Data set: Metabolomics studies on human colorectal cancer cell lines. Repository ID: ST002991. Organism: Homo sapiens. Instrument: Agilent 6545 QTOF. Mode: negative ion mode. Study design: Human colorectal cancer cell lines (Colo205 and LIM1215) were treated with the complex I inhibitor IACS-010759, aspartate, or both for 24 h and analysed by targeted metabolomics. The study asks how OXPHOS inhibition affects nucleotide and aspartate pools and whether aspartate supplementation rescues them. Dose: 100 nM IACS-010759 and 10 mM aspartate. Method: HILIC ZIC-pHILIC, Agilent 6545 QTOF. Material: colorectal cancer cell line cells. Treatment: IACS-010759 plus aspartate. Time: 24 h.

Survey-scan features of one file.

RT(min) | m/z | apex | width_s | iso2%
3.72 | 888.599 | 4.0e3 | 5 | -
3.72 | 845.569 | 3.8e3 | 13 | -
3.72 | 594.987 | 2.8e3 | 28 | -
3.72 | 353.205 | 2.6e3 | 8 | -
3.72 | 362.260 | 2.0e3 | 8 | -
3.73 | 370.331 | 5.5e3 | 36 | -
3.73 | 171.139 | 3.0e3 | 26 | -
3.73 | 388.155 | 2.7e3 | 23 | -
3.73 | 295.002 | 2.3e3 | 9 | -
3.73 | 843.585 | 2.2e3 | 8 | -
3.73 | 141.924 | 2.1e3 | 12 | -
3.74 | 181.006 | 4.6e3 | 88 | -
3.74 | 349.162 | 2.4e3 | 4 | -
3.74 | 224.056 | 2.0e3 | 7 | -
3.74 | 522.281 | 1.9e3 | 19 | -
3.75 | 740.517 | 3.4e3 | 6 | -
3.75 | 217.144 | 2.5e3 | 41 | -
3.75 | 437.265 | 2.4e3 | 7 | -
3.76 | 688.519 | 4.1e3 | 11 | -
3.76 | 314.197 | 2.5e3 | 5 | -
3.76 | 435.082 | 2.3e3 | 7 | -
3.76 | 243.122 | 2.1e3 | 12 | -
3.76 | 342.162 | 2.0e3 | 20 | -
3.77 | 594.962 | 5.8e3 | 128 | -
3.77 | 279.179 | 3.7e3 | 18 | -
3.77 | 359.205 | 3.2e3 | 32 | -
3.77 | 253.163 | 2.4e3 | 33 | -
3.77 | 477.341 | 2.2e3 | 43 | -
3.77 | 686.515 | 2.1e3 | 32 | -
3.78 | 329.190 | 6.7e3 | 30 | -
3.78 | 253.143 | 4.7e3 | 30 | -
3.78 | 209.154 | 3.0e3 | 35 | -
3.78 | 840.538 | 2.2e3 | 51 | -
3.78 | 287.148 | 2.2e3 | 14 | -
3.78 | 603.985 | 1.9e3 | 5 | -
3.78 | 371.333 | 1.9e3 | 7 | -
3.79 | 321.211 | 3.5e3 | 19 | -
3.79 | 361.281 | 2.8e3 | 22 | -
3.79 | 314.201 | 2.2e3 | 12 | -
3.81 | 157.138 | 4.7e3 | 18 | -
3.81 | 285.133 | 1.9e3 | 57 | -
3.82 | 270.208 | 3.5e3 | 18 | -
3.82 | 474.308 | 3.2e3 | 6 | -
3.82 | 870.576 | 3.1e3 | 11 | -
3.82 | 845.615 | 2.1e3 | 5 | -
3.82 | 380.998 | 2.1e3 | 9 | -
3.83 | 544.990 | 3.3e3 | 7 | -
3.83 | 315.137 | 2.6e3 | 12 | -
3.83 | 535.547 | 2.2e3 | 9 | -
3.84 | 418.097 | 2.8e3 | 5 | -
3.84 | 299.149 | 2.2e3 | 26 | -
3.84 | 365.158 | 2.2e3 | 7 | -
3.84 | 234.987 | 2.2e3 | 23 | -
3.84 | 78.960 | 2.1e3 | 27 | -
3.85 | 209.111 | 8.5e3 | 14 | -
3.85 | 239.159 | 5.1e3 | 42 | -
3.85 | 735.524 | 3.3e3 | 53 | -
3.86 | 315.174 | 3.6e3 | 14 | -
3.86 | 321.213 | 2.9e3 | 7 | -
3.86 | 599.318 | 2.7e3 | 43 | -
3.86 | 870.613 | 2.5e3 | 11 | -
3.86 | 435.086 | 2.5e3 | 3 | -
3.86 | 225.184 | 2.0e3 | 5 | -
3.86 | 435.249 | 2.0e3 | 26 | -
3.86 | 850.585 | 1.9e3 | 7 | -
3.87 | 584.352 | 2.8e3 | 6 | -
3.87 | 736.514 | 2.4e3 | 10 | -
3.87 | 349.163 | 1.8e3 | 16 | -
3.88 | 730.540 | 3.0e3 | 29 | -
3.88 | 330.191 | 2.0e3 | 17 | -
3.90 | 120.053 | 3.6e3 | 14 | -
3.90 | 327.252 | 2.5e3 | 12 | -
3.90 | 365.163 | 2.1e3 | 6 | -
3.90 | 307.163 | 2.0e3 | 33 | -
3.90 | 733.511 | 1.9e3 | 4 | -
3.91 | 226.181 | 2.7e3 | 46 | -
3.91 | 644.986 | 2.6e3 | 3 | -
3.92 | 345.215 | 3.1e3 | 24 | -
3.92 | 223.188 | 2.9e3 | 45 | -
3.92 | 331.001 | 2.5e3 | 13 | -
3.92 | 603.986 | 2.4e3 | 16 | -
3.93 | 313.165 | 8.0e3 | 32 | -
3.93 | 833.546 | 5.0e3 | 7 | -
3.93 | 474.309 | 2.7e3 | 16 | -
3.93 | 272.206 | 2.2e3 | 29 | -
3.93 | 203.146 | 2.1e3 | 11 | -
3.93 | 226.199 | 1.9e3 | 4 | -
3.94 | 272.186 | 5.3e3 | 27 | -
3.94 | 313.193 | 4.9e3 | 28 | -
3.94 | 327.179 | 2.7e3 | 37 | -
3.94 | 562.898 | 2.3e3 | 9 | -
3.95 | 111.001 | 2.3e3 | 18 | -
3.95 | 733.485 | 2.0e3 | 14 | -
3.96 | 203.128 | 3.5e3 | 18 | -
3.96 | 173.118 | 3.4e3 | 16 | -
3.96 | 463.298 | 1.9e3 | 32 | -
3.98 | 66.010 | 5.6e3 | 86 | -
3.98 | 256.191 | 3.7e3 | 16 | -
3.98 | 524.297 | 2.6e3 | 40 | -
3.98 | 321.210 | 2.5e3 | 13 | -
3.98 | 227.128 | 2.4e3 | 30 | -
3.98 | 238.146 | 2.1e3 | 16 | -
3.99 | 345.190 | 5.3e3 | 30 | -
3.99 | 239.092 | 3.7e3 | 51 | -
3.99 | 845.580 | 2.9e3 | 11 | -
3.99 | 554.336 | 1.9e3 | 5 | -
4.00 | 245.139 | 3.3e3 | 40 | -
4.00 | 315.174 | 3.0e3 | 20 | -
4.00 | 845.572 | 2.6e3 | 21 | -
4.00 | 236.124 | 2.5e3 | 27 | -
4.00 | 436.307 | 2.5e3 | 6 | -
4.01 | 301.162 | 2.8e3 | 21 | -
4.01 | 437.277 | 2.1e3 | 5 | -
4.01 | 287.148 | 2.0e3 | 5 | -
4.02 | 436.282 | 5.5e3 | 36 | -
4.02 | 444.996 | 4.0e3 | 7 | -
4.02 | 462.298 | 4.0e3 | 43 | -
4.03 | 583.342 | 2.9e3 | 33 | -
4.03 | 258.169 | 2.5e3 | 5 | -
4.03 | 337.165 | 2.4e3 | 37 | -
4.04 | 199.097 | 4.3e3 | 36 | -
4.04 | 182.009 | 2.1e3 | 21 | -
4.04 | 409.233 | 2.0e3 | 23 | -
4.04 | 314.198 | 1.9e3 | 11 | -
4.05 | 331.176 | 4.4e3 | 39 | -
4.05 | 344.999 | 3.2e3 | 47 | -
4.05 | 834.610 | 3.0e3 | 24 | -
4.05 | 331.198 | 2.4e3 | 9 | -
4.05 | 315.141 | 2.2e3 | 9 | -
4.05 | 283.152 | 2.1e3 | 19 | -
4.05 | 365.159 | 1.9e3 | 9 | -
4.07 | 231.004 | 5.5e3 | 102 | -
4.07 | 66.020 | 2.8e3 | 93 | -
4.07 | 295.003 | 2.6e3 | 39 | -
4.07 | 299.184 | 2.0e3 | 9 | -
4.07 | 787.560 | 1.9e3 | 7 | -
4.08 | 480.308 | 4.9e3 | 43 | -
4.08 | 250.977 | 2.6e3 | 30 | -
4.09 | 285.168 | 2.5e3 | 9 | -
4.10 | 582.340 | 5.6e3 | 46 | -
4.11 | 478.316 | 5.4e3 | 27 | -
4.11 | 394.997 | 4.3e3 | 35 | -
4.11 | 258.189 | 3.0e3 | 19 | -
4.11 | 380.999 | 2.3e3 | 37 | -
4.11 | 1044.930 | 2.0e3 | 72 | -
4.11 | 994.934 | 2.0e3 | 159 | -
4.12 | 556.324 | 6.2e3 | 39 | -
4.12 | 584.356 | 3.5e3 | 45 | -
4.12 | 479.296 | 3.5e3 | 40 | -
4.12 | 500.276 | 2.7e3 | 36 | -
4.13 | 746.542 | 7.3e3 | 4 | -
4.13 | 258.170 | 6.7e3 | 24 | -
4.14 | 323.175 | 3.1e3 | 18 | -
4.16 | 418.098 | 3.3e3 | 14 | -
4.18 | 557.326 | 2.5e3 | 32 | -
4.18 | 471.941 | 1.8e3 | 15 | -
4.19 | 452.277 | 4.6e3 | 34 | -
4.19 | 444.995 | 4.5e3 | 5 | -
4.20 | 311.188 | 5.3e3 | 7 | -
4.21 | 359.202 | 2.4e3 | 9 | -
4.21 | 121.030 | 2.2e3 | 22 | -
4.21 | 536.529 | 2.1e3 | 6 | -
4.22 | 294.982 | 5.0e3 | 109 | -
4.22 | 227.130 | 2.2e3 | 3 | -
4.22 | 315.200 | 2.0e3 | 7 | -
4.23 | 257.158 | 2.9e3 | 15 | -
4.23 | 143.107 | 2.2e3 | 24 | -
4.26 | 744.952 | 4.2e3 | 114 | -
4.26 | 197.082 | 2.9e3 | 28 | -
4.26 | 450.262 | 2.8e3 | 25 | -
4.26 | 301.163 | 2.5e3 | 4 | -
4.26 | 201.113 | 2.4e3 | 30 | -
4.27 | 257.139 | 5.2e3 | 32 | -
4.27 | 436.308 | 2.2e3 | 14 | -
4.28 | 120.053 | 4.9e3 | 17 | -
4.28 | 347.169 | 2.6e3 | 20 | -
4.29 | 544.965 | 7.3e3 | 151 | -
4.29 | 894.941 | 3.3e3 | 116 | -
4.29 | 554.308 | 3.3e3 | 37 | -
4.29 | 365.160 | 2.4e3 | 18 | -
4.29 | 224.169 | 2.1e3 | 7 | -
4.29 | 299.148 | 1.9e3 | 14 | -
4.30 | 239.158 | 5.7e3 | 26 | -
4.30 | 480.969 | 2.3e3 | 41 | -
4.31 | 245.003 | 3.4e3 | 154 | -
4.31 | 329.116 | 2.1e3 | 19 | -
4.32 | 281.003 | 3.9e3 | 26 | -
4.32 | 343.171 | 2.9e3 | 20 | -
4.32 | 255.158 | 2.6e3 | 15 | -
4.32 | 326.030 | 2.1e3 | 43 | -
4.34 | 394.997 | 3.8e3 | 24 | -
4.34 | 241.107 | 3.4e3 | 21 | -
4.34 | 227.092 | 2.9e3 | 37 | -
4.34 | 480.332 | 2.6e3 | 11 | -
4.34 | 240.141 | 2.2e3 | 11 | -
4.34 | 816.533 | 2.0e3 | 3 | -
4.35 | 494.969 | 8.7e3 | 106 | -
4.35 | 229.163 | 4.3e3 | 16 | -
4.35 | 325.203 | 4.3e3 | 9 | -
4.35 | 359.170 | 3.1e3 | 24 | -
